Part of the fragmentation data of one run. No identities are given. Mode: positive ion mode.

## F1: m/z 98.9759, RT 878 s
98.975[100] 96.009[13] 87.005[43] 78.000[14]

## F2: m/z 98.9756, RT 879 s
98.975[100] 96.014[11] 87.006[17]

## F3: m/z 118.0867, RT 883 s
118.087[100] 98.976[10]

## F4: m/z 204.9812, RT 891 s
204.983[18] 197.985[10] 197.123[10] 196.999[9] 195.019[13] 194.997[14] 187.001[8] 183.027[21] 182.999[8] 181.978[15] 181.028[10] 177.991[9] 176.984[67] 175.977[23] 167.974[11] 165.015[10] 164.955[11] 163.012[10] 159.975[9] 159.012[11] 158.973[100] 156.025[10] 152.968[9] 150.971[27] 145.008[16] 140.967[10] 134.996[21] 132.960[19] 131.953[11] 123.966[7] 121.960[8] 116.959[10] 115.950[9] 115.051[7] 98.976[15] 78.955[9]

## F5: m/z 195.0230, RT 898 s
192.000[8] 191.029[3] 175.976[3] 174.979[3] 174.154[3] 173.984[69] 172.946[4] 171.991[5] 169.010[3] 164.983[5] 155.974[100] 153.978[9] 151.971[5] 150.969[16] 148.975[3] 148.013[3] 146.975[4] 142.952[8] 134.976[3] 133.956[5] 132.959[21] 132.941[4] 130.969[3] 129.997[7] 121.022[3] 116.984[11] 111.986[16] 100.944[8] 98.975[4] 91.947[4] 90.948[8] 89.059[6] 89.035[3] 88.970[6] 88.953[5] 79.057[7]

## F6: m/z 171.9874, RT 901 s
168.981[18] 165.022[7] 159.958[11] 156.003[13] 155.975[93] 153.088[11] 151.943[6] 150.970[90] 150.013[8] 149.963[20] 149.858[10] 142.958[23] 141.948[10] 132.958[100] 131.972[15] 131.954[10] 130.993[11] 130.963[7] 128.984[5] 128.034[7] 118.969[8] 113.956[9] 112.954[13] 111.988[17] 109.987[19] 100.999[17] 100.943[17] 90.902[7] 86.982[9]

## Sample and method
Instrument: maXis
Run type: pooled QC
Dataset: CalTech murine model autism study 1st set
